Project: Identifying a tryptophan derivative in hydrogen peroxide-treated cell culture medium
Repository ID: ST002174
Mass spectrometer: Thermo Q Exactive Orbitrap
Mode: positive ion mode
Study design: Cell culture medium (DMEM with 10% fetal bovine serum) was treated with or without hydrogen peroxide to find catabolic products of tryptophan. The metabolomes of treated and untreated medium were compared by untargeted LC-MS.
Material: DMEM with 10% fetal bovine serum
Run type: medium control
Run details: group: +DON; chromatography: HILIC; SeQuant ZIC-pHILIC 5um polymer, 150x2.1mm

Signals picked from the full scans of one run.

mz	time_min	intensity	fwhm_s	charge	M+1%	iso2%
146.1174	10.49	1.8e5	8	-	-	-
230.0418	10.49	1.2e5	12	-	-	-
105.0905	10.49	7.0e4	23	-	-	-
393.0494	10.51	2.8e5	25	-	-	-
605.0617	10.51	1.3e5	25	-	-	-
608.0579	10.51	7.7e4	7	-	-	-
716.0595	10.54	4.7e5	23	-	-	-
339.0475	10.54	2.5e5	25	-	-	-
194.1284	10.54	1.9e5	14	-	-	-
240.0992	10.54	1.9e5	19	-	-	-
819.0712	10.54	1.6e5	15	-	-	-
660.0617	10.54	1.4e5	24	-	-	-
606.0599	10.54	1.3e5	21	-	-	-
71.0732	10.54	6.7e4	11	-	-	-
283.1093	10.57	5.0e5	22	-	-	-
285.0459	10.57	3.9e5	27	-	-	-
348.0692	10.57	3.5e5	24	-	-	-
257.8085	10.57	3.5e5	21	-	-	-
258.1687	10.57	2.4e5	14	-	-	-
213.1785	10.57	2.1e5	18	-	-	-
418.5525	10.57	2.0e5	22	-	-	-
305.0837	10.57	1.7e5	10	-	-	-
364.0792	10.57	1.6e5	24	-	-	-
104.1263	10.57	1.5e5	16	-	-	-
871.0750	10.57	1.4e5	15	-	-	-
88.3560	10.57	9.6e4	11	-	-	-
226.1938	10.57	9.4e4	11	-	-	-
100.5306	10.57	8.5e4	24	-	-	-
98.9845	10.60	5.2e5	16	-	-	-
257.9584	10.60	4.9e5	18	-	-	-
523.1974	10.60	4.8e5	12	1	22	-
181.0373	10.60	4.7e5	33	-	-	-
550.0615	10.60	3.1e5	22	-	-	-
497.0586	10.60	2.9e5	22	-	-	-
772.3136	10.60	2.9e5	9	-	-	-
287.0430	10.60	2.9e5	25	-	-	-
501.0532	10.60	2.9e5	22	-	-	-
166.0261	10.60	2.2e5	14	-	-	-
398.1465	10.60	1.7e5	14	-	-	-
88.0641	10.60	1.4e5	36	-	-	-
71.0377	10.60	1.4e5	27	-	-	-
139.1189	10.60	1.3e5	12	-	-	-
312.5464	10.60	1.3e5	18	-	-	-
133.8427	10.60	1.1e5	25	-	-	-
78.2677	10.60	8.8e4	21	-	-	-
444.0555	10.64	4.5e5	25	1	44	-
258.4107	10.64	4.3e5	14	-	-	-
551.0600	10.64	4.2e5	22	-	-	-
448.0496	10.64	3.8e5	22	-	-	-
499.0558	10.64	3.6e5	22	-	-	-
342.0435	10.64	3.5e5	28	-	-	-
283.0490	10.64	3.3e5	24	-	-	-
258.3984	10.64	2.3e5	16	-	-	-
442.0584	10.64	2.0e5	27	-	-	-
872.0739	10.64	1.8e5	13	-	-	-
419.5509	10.64	1.8e5	12	-	-	-
495.0612	10.64	1.6e5	14	-	-	-
395.0464	10.64	1.5e5	29	-	-	-
503.0494	10.64	1.5e5	22	-	-	-
389.0557	10.64	1.5e5	24	-	-	-
658.0649	10.64	1.4e5	24	-	-	-
522.2016	10.64	1.3e5	14	-	-	-
628.3180	10.64	1.3e5	17	-	-	-
450.0468	10.64	1.1e5	25	-	-	-
469.1969	10.64	1.1e5	12	-	-	-
723.0506	10.64	9.7e4	21	-	-	-
609.0565	10.64	8.8e4	15	-	-	-
69.8131	10.64	7.3e4	22	-	-	-
721.0538	10.66	3.7e5	27	-	-	-
526.1967	10.66	3.1e5	11	-	-	-
391.0522	10.66	2.8e5	27	-	-	-
874.0709	10.66	2.4e5	18	1	63	48
257.8180	10.66	2.2e5	17	-	-	-
256.9732	10.66	1.7e5	19	-	-	-
104.0878	10.66	1.7e5	18	-	-	-
279.2540	10.66	1.7e5	19	-	-	-
311.5475	10.66	1.5e5	23	-	-	-
140.0105	10.66	1.3e5	17	-	-	-
662.0599	10.66	1.2e5	17	-	-	-
365.5490	10.66	1.1e5	24	-	-	-
226.1957	10.66	9.8e4	25	-	-	-
115.4054	10.66	9.6e4	21	-	-	-
200.0070	10.66	8.8e4	18	-	-	-
100.8078	10.66	8.0e4	9	-	-	-
78.2688	10.66	6.1e4	28	-	-	-
537.1936	10.69	4.4e5	16	1	21	-
256.9642	10.69	3.7e5	19	-	-	-
259.2620	10.69	2.7e5	21	-	-	-
873.0714	10.69	1.8e5	24	-	-	-
259.2523	10.69	1.5e5	21	-	-	-
461.6241	10.69	1.4e5	21	-	-	-
904.7712	10.69	1.2e5	16	-	-	-
166.0621	10.69	1.2e5	21	-	-	-
186.9376	10.69	1.2e5	21	-	-	-
447.0504	10.69	1.2e5	27	-	-	-
199.0360	10.69	9.8e4	14	-	-	-
88.3571	10.69	9.3e4	19	-	-	-
718.0201	10.69	9.1e4	10	-	-	-
397.6451	10.72	4.7e5	14	-	-	-
132.1603	10.72	2.5e5	15	-	-	-
296.0655	10.72	2.1e5	16	-	-	-
904.7908	10.72	1.5e5	24	-	-	-
607.0591	10.72	1.5e5	25	-	-	-
353.4308	10.72	1.4e5	25	-	-	-
628.3273	10.72	1.4e5	21	-	-	-
91.0547	10.72	1.3e5	7	-	-	-
102.1281	10.75	5.0e5	12	-	-	-
182.1900	10.75	3.9e5	30	-	-	-
385.1531	10.75	3.3e5	8	-	-	-
150.1274	10.75	2.2e5	11	-	-	-
120.1370	10.75	1.8e5	11	-	-	-
198.0101	10.75	1.7e5	54	-	-	-
686.0979	10.75	1.7e5	8	-	-	-
208.0608	10.75	1.2e5	10	-	-	-
132.2601	10.75	1.1e5	11	-	-	-
115.4056	10.75	8.4e4	8	-	-	-
124.1002	10.75	6.2e4	18	-	-	-
288.0859	10.78	5.0e5	15	-	-	-
123.0553	10.78	4.1e5	11	-	-	-
263.1456	10.78	2.4e5	8	-	-	-
161.0919	10.78	2.0e5	10	-	-	-
125.0503	10.78	2.0e5	7	-	-	-
445.1619	10.78	2.0e5	11	-	-	-
84.0449	10.78	1.9e5	13	-	-	-
142.0474	10.78	1.8e5	10	-	-	-
102.0362	10.78	1.6e5	7	-	-	-
542.0671	10.78	1.5e5	6	-	-	-
136.0616	10.78	1.3e5	10	-	-	-
98.0604	10.78	1.3e5	13	-	-	-
166.0860	10.78	1.2e5	41	-	-	-
248.0341	10.78	9.5e4	6	-	-	-
139.0501	10.78	7.7e4	31	-	-	-
127.0803	10.78	7.4e4	8	-	-	-
124.0727	10.80	4.8e5	10	-	-	-
164.0290	10.80	3.0e5	11	-	-	-
118.1229	10.80	2.0e5	11	-	-	-
399.1363	10.80	1.6e5	4	-	-	-
343.1637	10.80	1.5e5	9	-	-	-
414.0634	10.80	1.5e5	8	-	-	-
439.0636	10.80	1.4e5	8	-	-	-
156.9838	10.80	1.3e5	52	-	-	-
74.0721	10.80	9.7e4	8	-	-	-
97.0765	10.80	9.3e4	11	-	-	-
518.0374	10.80	7.8e4	6	-	-	-
101.1077	10.80	7.4e4	8	-	-	-
124.0870	10.80	7.2e4	19	-	-	-
130.1339	10.83	2.7e5	8	-	-	-
119.9938	10.83	2.4e5	11	-	-	-
180.0861	10.83	2.3e5	24	-	-	-
125.1011	10.83	2.0e5	11	-	-	-
327.1398	10.83	1.7e5	16	-	-	-
121.0626	10.83	1.6e5	9	-	-	-
102.0741	10.83	1.2e5	9	-	-	-
550.1312	10.83	7.4e4	6	-	-	-
133.9975	10.83	7.3e4	9	-	-	-
74.0493	10.83	5.2e4	6	-	-	-
182.0324	10.83	4.3e4	9	-	-	-
120.0423	10.85	4.0e5	11	-	-	-
129.0660	10.85	3.3e5	11	-	-	-
302.0700	10.85	2.0e5	20	-	-	-
72.0813	10.85	1.4e5	11	-	-	-
135.0796	10.85	1.3e5	9	-	-	-
217.1287	10.85	1.2e5	9	-	-	-
85.0289	10.85	1.1e5	13	-	-	-
125.0512	10.85	9.1e4	6	-	-	-
92.0612	10.85	8.0e4	8	-	-	-
76.0399	10.85	8.0e4	12	-	-	-
97.0288	10.85	7.3e4	14	-	-	-
133.0526	10.85	7.0e4	6	-	-	-
233.0623	10.85	6.7e4	11	-	-	-
225.1377	10.85	5.4e4	14	-	-	-
169.0397	10.85	4.9e4	8	-	-	-
165.0499	10.88	5.2e5	8	-	-	-
378.1148	10.88	2.8e5	11	-	-	-
212.1504	10.88	1.3e5	17	-	-	-
162.1274	10.88	9.5e4	10	-	-	-
130.0629	10.88	6.5e4	9	-	-	-
200.1388	10.88	6.4e4	13	-	-	-
144.0653	10.88	6.2e4	9	-	-	-
600.2813	10.88	5.0e4	8	-	-	-
230.0949	10.91	4.3e5	13	-	-	-
100.0560	10.91	1.8e5	13	-	-	-
117.0824	10.91	1.5e5	14	-	-	-
167.0335	10.91	1.3e5	15	-	-	-
212.0397	10.91	9.8e4	6	-	-	-
209.0513	10.91	9.2e4	10	-	-	-
111.0556	10.91	8.9e4	15	-	-	-
241.0951	10.91	6.8e4	11	-	-	-
270.1174	10.91	6.0e4	13	-	-	-
234.0533	10.91	4.9e4	9	-	-	-
163.0871	10.91	4.7e4	10	-	-	-
172.1521	10.91	3.7e4	10	-	-	-
157.0736	10.93	3.9e5	15	-	-	-
95.0608	10.93	3.1e5	20	-	-	-
117.0760	10.93	2.9e5	13	-	-	-
93.0592	10.93	2.7e5	9	-	-	-
203.2224	10.93	2.2e5	31	-	-	-
102.0718	10.93	2.2e5	19	-	-	-
244.0785	10.93	2.0e5	19	-	-	-
362.1799	10.93	1.9e5	108	-	-	-
131.0816	10.93	1.1e5	10	-	-	-
209.0773	10.93	1.1e5	11	-	-	-
88.0759	10.93	9.8e4	13	-	-	-
243.0646	10.93	8.8e4	11	-	-	-
194.0840	10.93	8.4e4	16	-	-	-
112.0508	10.93	6.1e4	10	-	-	-
473.1184	10.93	5.5e4	8	-	-	-
296.0197	10.93	5.3e4	10	-	-	-
200.0659	10.93	4.9e4	11	-	-	-
194.0322	10.93	4.7e4	11	-	-	-
238.5631	10.93	4.2e4	11	-	-	-
488.1266	10.93	3.9e4	7	-	-	-
156.0401	10.96	5.0e5	6	-	-	-
89.0684	10.96	4.4e5	11	-	-	-
171.1124	10.96	4.1e5	33	1	10	-
104.0710	10.96	3.9e5	20	-	-	-
90.0708	10.96	3.4e5	13	-	-	-
90.0396	10.96	2.6e5	6	-	-	-
94.0456	10.96	2.3e5	11	-	-	-
118.0556	10.96	1.1e5	16	-	-	-
212.0381	10.96	9.7e4	34	-	-	-
118.0664	10.96	9.5e4	13	-	-	-
80.9484	10.96	8.2e4	13	-	-	-
166.0940	10.96	8.0e4	13	-	-	-
110.0501	10.96	7.8e4	11	-	-	-
180.0440	10.96	6.6e4	19	-	-	-
82.9455	10.96	4.3e4	8	-	-	-
106.0865	10.96	4.0e4	19	-	-	-
383.1147	10.98	3.7e5	13	1	12	-
260.0730	10.98	2.8e5	14	-	-	-
94.0789	10.98	2.0e5	7	-	-	-
164.9716	10.98	1.7e5	14	-	-	-
93.0452	10.98	1.6e5	14	-	-	-
307.0253	10.98	1.6e5	19	-	-	-
272.1086	10.98	1.4e5	11	-	-	-
391.1005	10.98	1.3e5	20	-	-	-
155.9697	10.98	1.1e5	13	-	-	-
435.0566	10.98	9.3e4	11	-	-	-
233.0761	10.98	7.4e4	10	-	-	-
306.0289	10.98	4.7e4	13	-	-	-
237.0895	10.98	4.6e4	13	-	-	-
472.1498	10.98	3.8e4	6	-	-	-
268.1017	11.00	4.6e5	11	-	-	-
165.2028	11.00	2.0e5	5	-	-	-
290.0835	11.00	1.8e5	9	-	-	-
156.1823	11.00	1.4e5	5	-	-	-
281.0288	11.00	1.1e5	9	-	-	-
195.0872	11.00	9.5e4	11	-	-	-
184.0451	11.00	8.8e4	11	-	-	-
219.0258	11.00	8.8e4	13	-	-	-
120.0949	11.00	5.9e4	10	-	-	-
156.0410	11.02	4.5e5	10	-	-	-
300.6443	11.02	1.4e5	17	-	-	-
181.0279	11.02	8.7e4	10	-	-	-
162.9841	11.02	7.9e4	8	-	-	-
116.1184	11.02	7.8e4	28	-	-	-
86.0606	11.02	7.3e4	24	-	-	-
386.1450	11.02	6.6e4	13	-	-	-
301.0734	11.02	6.2e4	16	-	-	-
385.0021	11.02	6.0e4	16	-	-	-
294.0907	11.02	5.0e4	10	-	-	-
390.1044	11.02	3.9e4	11	-	-	-
98.0717	11.02	3.6e4	11	-	-	-
135.0941	11.04	5.1e5	7	-	-	-
84.0449	11.04	1.6e5	5	-	-	-
335.0935	11.04	1.5e5	11	-	-	-
412.1121	11.04	1.3e5	11	-	-	-
112.0872	11.04	1.2e5	14	-	-	-
182.1033	11.04	1.2e5	8	-	-	-
239.1380	11.04	9.6e4	30	-	-	-
330.1383	11.04	9.2e4	11	-	-	-
121.0874	11.04	7.9e4	7	-	-	-
250.0502	11.04	7.0e4	14	-	-	-
276.1433	11.04	5.9e4	10	-	-	-
190.1069	11.04	5.6e4	11	-	-	-
297.1295	11.04	5.5e4	8	-	-	-
467.1355	11.04	4.1e4	8	-	-	-
228.1951	11.04	3.9e4	13	-	-	-
234.0762	11.07	5.1e5	20	-	-	-
354.1248	11.07	1.3e5	7	-	-	-
370.1023	11.07	1.2e5	6	-	-	-
376.1746	11.07	4.1e4	10	-	-	-
196.0564	11.09	4.1e5	12	-	-	-
169.0579	11.09	2.0e5	14	-	-	-
89.0682	11.09	1.4e5	5	-	-	-
103.0505	11.09	9.0e4	13	-	-	-
291.6391	11.09	7.3e4	23	-	-	-
353.4349	11.09	7.0e4	9	-	-	-
152.1603	11.12	2.9e5	12	-	-	-
174.0328	11.12	1.9e5	14	-	-	-
135.1529	11.14	2.0e5	17	-	-	-
152.2288	11.14	1.9e5	17	-	-	-
347.1417	11.14	1.8e5	11	-	-	-
158.1283	11.14	1.6e5	22	-	-	-
171.0759	11.14	1.4e5	19	-	-	-
129.0843	11.14	1.4e5	21	-	-	-
146.1649	11.14	1.3e5	17	-	-	-
272.0922	11.14	1.2e5	11	-	-	-
347.1291	11.14	1.0e5	11	-	-	-
324.1567	11.14	8.5e4	9	-	-	-
135.2560	11.14	7.5e4	11	-	-	-
101.0713	11.14	6.8e4	16	-	-	-
85.0420	11.17	5.2e5	13	-	-	-
173.0713	11.17	4.2e5	12	-	-	-
157.0481	11.17	4.0e5	12	-	-	-
175.0894	11.17	3.1e5	14	-	-	-
492.2107	11.17	2.5e5	11	-	-	-
88.1031	11.17	2.2e5	8	-	-	-
341.1251	11.17	2.2e5	11	-	-	-
151.5745	11.17	2.1e5	13	-	-	-
152.6137	11.17	2.0e5	14	-	-	-
88.0131	11.17	1.9e5	11	-	-	-
476.2328	11.17	1.8e5	11	-	-	-
174.1160	11.17	1.7e5	14	-	-	-
147.1085	11.17	1.4e5	14	-	-	-
176.1349	11.17	1.4e5	11	-	-	-
134.0914	11.17	1.1e5	11	-	-	-
218.0642	11.17	1.1e5	14	-	-	-
134.6326	11.17	1.0e5	13	-	-	-
100.5300	11.17	7.6e4	14	-	-	-
188.1387	11.17	7.0e4	14	-	-	-
105.1041	11.17	6.6e4	9	-	-	-
124.0870	11.17	6.3e4	14	-	-	-
363.1795	11.20	4.0e5	14	-	-	-
83.0601	11.20	3.6e5	13	-	-	-
196.0824	11.20	2.8e5	13	-	-	-
89.0423	11.20	2.2e5	20	-	-	-
170.0550	11.20	2.1e5	12	-	-	-
136.0705	11.20	2.1e5	14	-	-	-
230.0698	11.20	2.1e5	14	-	-	-
325.1475	11.20	1.6e5	14	-	-	-
151.5787	11.20	1.5e5	13	-	-	-
172.0729	11.20	1.3e5	13	-	-	-
117.0562	11.20	1.3e5	13	-	-	-
152.6094	11.20	1.2e5	11	-	-	-
85.0757	11.20	1.2e5	11	-	-	-
82.0523	11.20	1.1e5	14	-	-	-
90.0626	11.20	9.6e4	11	-	-	-
130.0228	11.20	9.4e4	11	-	-	-
226.1943	11.20	9.0e4	15	-	-	-
135.4989	11.20	8.7e4	11	-	-	-
115.4048	11.20	8.0e4	38	-	-	-
310.2576	11.20	7.2e4	27	-	-	-
153.0966	11.22	4.3e5	14	-	-	-
151.0560	11.22	2.1e5	14	-	-	-
365.1041	11.22	1.7e5	6	-	-	-
215.0884	11.22	1.6e5	14	-	-	-
147.0437	11.22	1.5e5	14	-	-	-
321.0706	11.22	1.2e5	6	-	-	-
176.0503	11.22	1.2e5	14	-	-	-
298.1612	11.22	1.0e5	8	-	-	-
326.1069	11.22	1.0e5	10	-	-	-
134.0350	11.22	1.0e5	14	-	-	-
316.1728	11.22	7.7e4	11	-	-	-
419.3143	11.22	7.7e4	23	-	-	-
75.1004	11.22	4.5e4	19	-	-	-
267.0966	11.25	2.5e5	14	-	-	-
231.0659	11.25	2.1e5	13	-	-	-
302.1747	11.25	1.2e5	13	-	-	-
104.0812	11.25	1.1e5	11	-	-	-
125.9962	11.25	6.3e4	6	-	-	-
135.1238	11.28	1.7e5	9	-	-	-
294.2053	11.28	1.2e5	28	-	-	-
448.2161	11.28	1.1e5	28	-	-	-
135.1799	11.28	7.9e4	15	-	-	-
186.9379	11.28	7.9e4	8	-	-	-
331.0688	11.30	3.4e5	10	-	-	-
357.1398	11.30	2.2e5	9	-	-	-
311.1452	11.30	9.2e4	8	-	-	-
128.0178	11.33	1.7e5	8	-	-	-
167.0484	11.33	1.7e5	8	-	-	-
246.1806	11.33	1.5e5	13	-	-	-
158.1286	11.33	1.4e5	22	-	-	-
335.1583	11.35	2.3e5	8	-	-	-
105.0652	11.35	1.7e5	19	-	-	-
152.0677	11.35	1.5e5	26	-	-	-
441.1750	11.35	1.4e5	21	-	-	-
162.9843	11.35	8.6e4	20	-	-	-
412.1121	11.38	4.0e5	13	-	-	-
107.0657	11.38	3.7e5	10	-	-	-
358.1240	11.38	3.4e5	13	-	-	-
102.0554	11.38	3.3e5	15	-	-	-
222.0284	11.38	3.2e5	28	-	-	-
103.0587	11.38	3.2e5	8	-	-	-
288.0739	11.38	1.6e5	11	-	-	-
115.4057	11.38	1.0e5	29	-	-	-
88.3570	11.38	8.4e4	26	-	-	-
367.2641	11.41	4.6e5	14	-	-	-
166.0263	11.41	4.0e5	18	-	-	-
183.7697	11.41	2.9e5	6	-	-	-
904.7865	11.41	1.6e5	31	-	-	-
461.6224	11.41	1.4e5	26	-	-	-
396.1637	11.41	1.3e5	27	-	-	-
736.3002	11.41	1.2e5	17	-	-	-
100.5308	11.41	1.1e5	26	-	-	-
87.1003	11.41	1.1e5	17	-	-	-
281.0564	11.41	1.0e5	14	-	-	-
133.8429	11.41	1.0e5	35	-	-	-
78.2679	11.41	6.3e4	25	-	-	-
184.3744	11.43	5.2e5	11	-	-	-
